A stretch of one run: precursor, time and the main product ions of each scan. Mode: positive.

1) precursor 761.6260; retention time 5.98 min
-----
703.5741,100%
184.0738,33%
-----

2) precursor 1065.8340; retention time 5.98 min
-----
1065.8450,58%
726.5626,8%
725.5562,59%
704.5774,14%
703.5751,100%
666.4861,10%
542.4949,5%
184.0748,14%
-----

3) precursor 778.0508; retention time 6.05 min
-----
778.0439,9%
757.5567,11%
756.5530,100%
751.5695,11%
719.4608,91%
595.4675,67%
573.4879,12%
185.0757,5%
184.0727,54%
146.9811,8%
-----

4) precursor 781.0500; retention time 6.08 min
-----
781.0475,5%
779.5382,7%
778.5327,9%
757.5547,6%
756.5533,7%
185.0749,8%
184.0729,100%
-----

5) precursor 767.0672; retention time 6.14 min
-----
767.0639,35%
752.5764,12%
751.5700,100%
745.4783,14%
730.5991,9%
729.5884,91%
728.5197,8%
727.5602,6%
709.5450,5%
708.5361,4%
708.5107,5%
708.4664,21%
707.4461,7%
692.4923,20%
621.4876,12%
599.5033,5%
584.4755,13%
583.4661,7%
568.5091,13%
184.0730,49%
146.9834,5%
-----

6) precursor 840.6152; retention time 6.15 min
-----
840.6204,24%
782.5679,100%
184.0733,11%
-----

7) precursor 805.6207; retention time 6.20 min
-----
805.6141,100%
787.6113,1%
783.5743,2%
782.5660,8%
769.4745,1%
746.4793,8%
745.4799,2%
732.5527,1%
645.4808,1%
622.4901,6%
621.4825,2%
600.5096,1%
184.0730,23%
-----

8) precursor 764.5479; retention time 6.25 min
-----
623.5012,100%
579.5341,44%
184.0739,10%
-----

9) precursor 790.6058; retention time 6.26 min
-----
782.5691,89%
758.5662,9%
757.5587,5%
732.5513,95%
649.5178,13%
184.0735,100%
-----

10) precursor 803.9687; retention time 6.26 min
-----
784.5674,50%
783.5711,100%
782.5678,83%
745.4778,21%
621.4799,18%
185.0766,5%
184.0737,52%
-----

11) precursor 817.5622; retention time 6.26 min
-----
810.5763,10%
809.5841,17%
808.5871,9%
808.5585,7%
807.5687,26%
806.5638,100%
805.5531,5%
804.5484,9%
785.5700,5%
783.5669,7%
782.5815,5%
769.4743,22%
759.5654,38%
758.5641,5%
758.4877,4%
717.5861,10%
645.4796,16%
185.0745,5%
184.0734,61%
-----

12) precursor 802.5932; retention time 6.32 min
-----
802.5864,100%
782.5688,32%
758.5676,3%
674.4147,2%
526.3281,3%
478.3321,2%
219.1715,1%
184.0723,17%
-----

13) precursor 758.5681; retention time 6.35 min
-----
758.5627,100%
756.1428,6%
496.3380,3%
185.1667,2%
185.0627,4%
184.8571,3%
184.0715,29%
124.9992,4%
86.0977,2%
-----

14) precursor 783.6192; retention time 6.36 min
-----
781.0636,8%
185.0754,41%
184.0725,100%
124.9999,7%
-----

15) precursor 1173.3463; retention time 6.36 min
-----
1173.3416,70%
831.5566,4%
830.5695,48%
830.5354,6%
808.5826,35%
806.5565,32%
805.5437,37%
804.5425,21%
783.5645,32%
783.5313,4%
782.5721,100%
781.5526,29%
780.5499,94%
759.5738,36%
759.5433,10%
758.5685,77%
745.4760,6%
721.4855,5%
597.4918,5%
184.0722,17%
-----

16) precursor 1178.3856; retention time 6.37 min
-----
806.5631,11%
783.5726,10%
782.5662,100%
759.5685,12%
758.5673,66%
184.0722,9%
-----

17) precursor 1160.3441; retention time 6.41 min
-----
1160.3297,65%
805.5562,6%
804.5482,51%
782.5628,36%
781.5499,31%
780.5478,100%
759.5689,8%
758.5634,68%
721.4695,8%
597.4736,4%
184.0728,11%
-----

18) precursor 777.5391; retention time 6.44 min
-----
777.5415,100%
775.0534,1%
772.5115,1%
760.5665,1%
759.5700,1%
758.5762,1%
737.4249,1%
664.2662,2%
649.9269,1%
649.4183,6%
637.4162,1%
605.1882,1%
575.5035,3%
503.3224,1%
502.3289,13%
490.2852,1%
479.3373,1%
478.3275,9%
478.2552,2%
443.2553,1%
184.0716,3%
163.0159,1%
-----

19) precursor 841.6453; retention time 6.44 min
-----
841.6413,7%
783.5690,18%
758.5648,100%
184.0721,13%
-----

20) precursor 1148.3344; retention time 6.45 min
-----
1148.3313,31%
781.5529,9%
780.5475,100%
759.5698,7%
758.5653,70%
721.4800,8%
184.0724,6%
-----

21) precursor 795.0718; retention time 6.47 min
-----
795.0646,60%
787.5920,26%
786.5939,20%
785.5796,54%
784.5880,67%
783.5696,25%
782.5672,43%
781.5531,95%
780.5503,98%
772.5015,13%
771.4899,13%
759.5719,87%
758.5632,91%
722.4855,18%
721.4802,14%
648.5130,8%
647.5038,17%
623.5032,13%
598.4908,15%
597.4822,14%
185.0746,9%
184.0732,100%
-----

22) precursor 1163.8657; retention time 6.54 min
-----
785.5806,62%
784.5823,100%
760.5715,5%
759.5705,33%
758.5633,60%
184.0725,13%
-----

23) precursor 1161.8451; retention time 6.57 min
-----
1161.8370,88%
808.5823,11%
807.5576,32%
806.5518,40%
785.5834,33%
784.5820,80%
782.5635,10%
781.5595,17%
781.5248,7%
780.5455,68%
760.5800,8%
759.5739,36%
758.5631,100%
755.6073,6%
754.5941,14%
753.5744,11%
747.5602,6%
746.5748,11%
746.5516,15%
732.6185,9%
731.6064,12%
184.0709,24%
-----

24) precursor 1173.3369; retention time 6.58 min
-----
1173.3416,100%
830.5599,17%
809.5814,8%
808.6033,10%
808.5749,19%
806.5841,11%
806.5487,15%
804.5549,19%
796.5653,17%
785.5819,16%
784.5903,41%
782.6115,7%
782.5596,19%
781.5529,20%
780.5498,38%
758.5705,29%
755.5693,6%
753.5728,11%
746.5715,12%
731.6030,11%
694.5151,7%
184.0725,20%
-----

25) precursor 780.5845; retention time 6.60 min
-----
759.5703,90%
758.5670,100%
721.4724,38%
639.5206,6%
597.4837,26%
575.4999,6%
184.0729,80%
-----

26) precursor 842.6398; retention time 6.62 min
-----
842.6329,21%
784.5809,100%
184.0727,12%
-----

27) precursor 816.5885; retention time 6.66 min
-----
816.5875,100%
808.5820,1%
758.5660,25%
184.0721,19%
-----

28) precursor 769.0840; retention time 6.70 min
-----
753.5873,37%
747.4867,7%
731.6019,23%
694.5141,8%
628.5353,15%
627.5354,8%
186.0784,5%
185.0760,15%
184.0732,100%
-----

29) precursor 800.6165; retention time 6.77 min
-----
790.5742,5%
773.5844,7%
772.5818,5%
768.5920,7%
742.5720,100%
659.5346,4%
416.2925,6%
385.2726,11%
185.0760,5%
184.0735,40%
-----

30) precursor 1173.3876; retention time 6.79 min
-----
1156.7483,7%
811.6140,7%
810.6154,11%
810.5892,21%
795.5936,6%
794.6069,24%
792.5848,24%
785.5902,7%
784.5867,23%
783.5728,6%
782.5635,7%
769.6140,9%
769.5760,13%
768.5925,100%
766.5726,7%
760.6086,8%
760.5829,55%
758.5754,10%
757.6200,7%
742.5724,20%
734.5645,16%
184.0734,20%
-----

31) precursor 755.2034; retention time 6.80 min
-----
734.5706,100%
614.5063,12%
572.5435,11%
184.0741,54%
-----

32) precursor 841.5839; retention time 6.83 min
-----
841.5934,100%
783.6348,10%
783.6169,8%
783.5668,17%
782.5124,11%
782.4806,3%
768.6041,3%
768.5755,5%
758.5693,16%
758.5388,3%
726.5386,2%
656.5674,4%
214.0868,1%
184.0714,12%
116.1446,1%
-----

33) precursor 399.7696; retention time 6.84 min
-----
399.7704,41%
321.2088,100%
295.1932,18%
166.0586,4%
163.0166,4%
86.0977,5%
-----

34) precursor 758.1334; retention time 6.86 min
-----
184.0726,100%
-----

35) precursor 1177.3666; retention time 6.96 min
-----
1177.3585,100%
834.5873,24%
833.5878,26%
832.5836,23%
812.6058,13%
811.6122,35%
811.5711,7%
810.5935,86%
809.5765,8%
808.5738,49%
787.5900,8%
786.6032,47%
784.5751,31%
783.5611,59%
782.5918,13%
782.5566,60%
762.5883,20%
761.5807,39%
760.5873,83%
758.5662,30%
723.4884,10%
184.0724,30%
-----

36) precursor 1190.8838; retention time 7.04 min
-----
1190.8845,48%
810.6001,14%
809.5802,55%
808.5795,100%
787.6008,36%
786.5967,96%
749.5062,8%
625.5136,5%
184.0722,10%
-----

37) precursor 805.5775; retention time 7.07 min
-----
805.5737,100%
789.6326,1%
786.5923,5%
782.5583,1%
765.4720,1%
746.5529,1%
746.4870,1%
718.5753,3%
665.4540,1%
664.5742,1%
663.9399,1%
663.4394,5%
603.5322,4%
521.3033,1%
507.3624,1%
506.3602,9%
504.3170,1%
502.3278,12%
478.3264,1%
443.2566,1%
185.0759,1%
184.0739,4%
-----

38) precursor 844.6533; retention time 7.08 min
-----
844.6458,23%
786.5985,100%
184.0736,12%
-----

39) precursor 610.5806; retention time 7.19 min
-----
610.5770,100%
593.5021,9%
575.4932,69%
369.3516,6%
339.2819,3%
338.2780,4%
337.2700,4%
336.2615,3%
313.2687,5%
312.2609,4%
283.2637,10%
59.0636,4%
-----

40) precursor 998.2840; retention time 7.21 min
-----
998.2850,100%
981.5602,3%
963.2574,8%
963.2324,3%
824.5582,1%
812.6296,3%
741.1939,2%
725.1821,1%
519.1364,3%
503.1075,8%
445.1216,15%
429.0881,18%
415.0465,1%
371.1018,21%
355.0704,19%
341.0174,8%
297.0826,2%
281.0495,6%
267.0019,2%
223.0618,2%
221.0869,1%
207.0334,1%
-----

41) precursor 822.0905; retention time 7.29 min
-----
822.0905,5%
814.6157,45%
813.6166,86%
812.6128,43%
809.5706,5%
185.0747,9%
184.0729,100%
-----

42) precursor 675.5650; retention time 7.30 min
-----
675.5598,100%
534.5446,1%
184.0731,20%
59.0635,19%
-----

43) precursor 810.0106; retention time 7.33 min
-----
807.6352,10%
785.6559,9%
750.5015,5%
626.5154,4%
184.0729,100%
-----

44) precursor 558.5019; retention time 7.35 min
-----
558.5093,16%
541.4799,5%
523.4730,100%
313.2741,26%
285.2423,25%
-----

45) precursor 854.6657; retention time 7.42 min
-----
854.6688,22%
796.6192,100%
184.0734,10%
-----

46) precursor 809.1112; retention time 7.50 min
-----
791.6611,39%
790.6475,80%
789.6167,15%
788.6158,100%
785.6503,12%
784.5817,33%
762.6037,24%
750.5278,26%
749.5690,45%
749.5081,14%
748.5573,29%
725.5043,10%
650.5869,12%
629.6035,21%
628.5992,25%
625.5731,31%
625.5359,10%
624.5582,10%
610.5865,13%
264.2689,15%
262.2515,15%
184.0725,95%
-----

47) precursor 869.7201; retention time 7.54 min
-----
869.7128,14%
811.6656,100%
184.0729,16%
-----

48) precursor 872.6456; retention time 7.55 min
-----
872.6500,100%
814.6272,17%
813.6141,1%
812.6009,1%
789.6162,8%
788.6155,1%
785.6506,6%
772.6190,1%
184.0730,13%
-----

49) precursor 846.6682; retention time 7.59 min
-----
788.6145,100%
184.0731,13%
-----

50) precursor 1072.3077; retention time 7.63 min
-----
1072.2993,100%
1037.3168,1%
1037.2603,9%
1021.2307,1%
815.2307,1%
725.1629,1%
593.1531,1%
577.1254,2%
519.1367,2%
503.1052,5%
445.1180,9%
429.0898,9%
371.1009,14%
355.0686,13%
341.0162,4%
297.0822,1%
281.0505,3%
266.9958,2%
223.0657,1%
221.0832,1%
207.0286,1%
-----

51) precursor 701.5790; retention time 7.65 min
-----
701.5750,100%
666.5895,4%
641.4681,2%
379.2628,1%
369.3608,1%
184.0716,10%
59.0644,13%
-----

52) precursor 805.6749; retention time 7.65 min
-----
805.6750,100%
800.6658,1%
799.6678,2%
796.6340,1%
795.6459,1%
789.6129,2%
788.6154,2%
774.6555,1%
747.6061,3%
643.6349,1%
184.0730,22%
143.1534,3%
-----

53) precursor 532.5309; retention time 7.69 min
-----
532.5319,95%
515.4116,100%
347.2249,5%
333.3009,7%
329.2142,36%
151.0963,45%
143.0164,29%
133.0856,5%
89.0602,7%
-----

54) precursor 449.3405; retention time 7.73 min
-----
449.3367,100%
419.8241,4%
419.3125,38%
414.3086,3%
410.2952,5%
262.2509,11%
250.2562,4%
59.0630,54%
-----

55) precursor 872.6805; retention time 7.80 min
-----
814.6300,100%
184.0735,15%
-----

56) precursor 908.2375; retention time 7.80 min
-----
908.2338,100%
878.1129,1%
850.6521,3%
849.6551,1%
822.6500,2%
810.5877,1%
519.1368,2%
503.1003,1%
445.1159,13%
429.0858,8%
371.0995,18%
355.0689,19%
341.0166,5%
297.0771,2%
281.0507,5%
267.0016,1%
266.9896,1%
223.0619,2%
-----

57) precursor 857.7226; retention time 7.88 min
-----
799.6632,100%
184.0732,17%
-----

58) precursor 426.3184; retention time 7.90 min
-----
426.3177,100%
417.3080,15%
409.2657,1%
408.3205,2%
405.8189,1%
404.3148,2%
294.1878,1%
285.1917,1%
264.2732,10%
222.0294,2%
222.0176,3%
162.9471,12%
136.9257,1%
118.9204,2%
86.0954,3%
-----

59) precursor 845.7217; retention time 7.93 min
-----
845.7141,23%
787.6663,100%
184.0733,19%
-----

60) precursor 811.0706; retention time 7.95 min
-----
808.5797,5%
793.6608,12%
792.6935,6%
792.6623,22%
787.6766,11%
786.5839,8%
776.5908,6%
752.5809,19%
751.5756,100%
750.5961,7%
750.5594,10%
631.6198,7%
630.6283,14%
628.5779,4%
628.5551,4%
627.5884,63%
626.5923,11%
264.2698,6%
184.0723,64%
-----

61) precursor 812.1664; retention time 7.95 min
-----
812.1602,48%
810.6497,61%
809.6454,72%
793.6686,9%
788.6740,51%
787.6705,54%
777.5953,17%
776.5883,12%
753.5773,8%
752.5817,6%
751.5964,4%
751.5685,8%
750.5805,15%
652.5887,5%
628.5945,6%
627.5899,7%
626.5939,8%
185.0766,4%
184.0729,100%
-----

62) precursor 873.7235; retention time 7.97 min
-----
873.7317,26%
815.6859,100%
814.6869,11%
814.5688,5%
786.5969,17%
185.0750,4%
184.0728,18%
-----

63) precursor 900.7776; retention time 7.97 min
-----
900.7900,5%
865.6856,5%
813.6821,100%
184.0732,28%
-----

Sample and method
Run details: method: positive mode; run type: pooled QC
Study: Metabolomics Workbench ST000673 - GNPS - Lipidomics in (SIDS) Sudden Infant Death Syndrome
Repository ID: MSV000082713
